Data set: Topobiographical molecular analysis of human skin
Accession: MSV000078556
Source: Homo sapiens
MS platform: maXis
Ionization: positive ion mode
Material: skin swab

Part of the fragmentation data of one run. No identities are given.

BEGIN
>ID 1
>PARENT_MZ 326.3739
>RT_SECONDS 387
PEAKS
109.099   16
135.120   21
149.131   21
152.059   16
267.268   39
278.120   18
285.276   116
286.277   25
309.245   27
326.377   1000
END

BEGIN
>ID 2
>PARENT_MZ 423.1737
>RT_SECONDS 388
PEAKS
91.052   41
103.057   44
105.036   60
121.099   43
193.071   48
301.141   55
326.716   48
339.800   46
420.281   138
423.177   1000
END

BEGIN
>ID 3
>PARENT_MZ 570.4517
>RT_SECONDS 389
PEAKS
133.084   217
221.135   201
271.257   129
315.287   170
371.228   318
553.428   582
554.430   236
567.356   135
568.443   318
570.458   1000
END

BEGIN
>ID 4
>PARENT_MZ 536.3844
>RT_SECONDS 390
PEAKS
261.110   80
337.109   106
339.719   111
527.875   469
528.374   330
529.382   98
530.351   157
533.347   101
534.343   160
536.389   1000
END

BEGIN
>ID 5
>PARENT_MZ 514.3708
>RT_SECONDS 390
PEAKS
102.066   105
133.085   127
505.862   505
506.365   312
508.342   153
508.844   183
509.347   155
512.324   219
512.824   191
514.375   1000
END

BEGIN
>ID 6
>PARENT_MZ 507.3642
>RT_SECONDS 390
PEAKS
133.085   554
406.243   270
424.359   259
429.317   996
498.852   847
499.356   401
499.855   221
501.329   311
505.861   1000
507.369   978
END

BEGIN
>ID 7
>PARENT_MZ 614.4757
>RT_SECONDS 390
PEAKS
133.085   215
265.163   182
271.259   135
337.106   193
582.358   156
595.448   153
597.454   378
598.456   233
612.467   269
614.484   1000
END

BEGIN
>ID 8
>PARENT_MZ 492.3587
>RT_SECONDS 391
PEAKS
317.698   119
392.753   122
483.849   826
484.351   377
485.338   107
486.328   134
490.307   350
490.366   166
490.811   181
492.363   1000
END

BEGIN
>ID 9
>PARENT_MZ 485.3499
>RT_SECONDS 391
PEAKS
392.741   234
465.377   306
476.841   556
477.344   316
479.321   530
479.820   250
482.402   819
483.406   408
483.845   408
485.347   1000
END

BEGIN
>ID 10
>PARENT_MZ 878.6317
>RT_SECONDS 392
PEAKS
175.100   36
177.113   36
218.167   37
263.080   34
319.188   34
450.789   39
861.612   99
862.617   36
863.622   36
878.641   1000
END

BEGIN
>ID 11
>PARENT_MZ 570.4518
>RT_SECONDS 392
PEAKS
133.085   156
221.138   72
274.185   59
371.223   303
372.223   113
551.412   86
553.433   432
554.431   152
568.440   123
570.456   1000
END

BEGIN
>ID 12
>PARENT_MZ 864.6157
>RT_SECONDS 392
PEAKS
133.083   54
222.141   54
371.183   54
510.363   54
581.391   63
679.408   68
847.584   135
861.486   72
861.611   57
864.625   1000
END
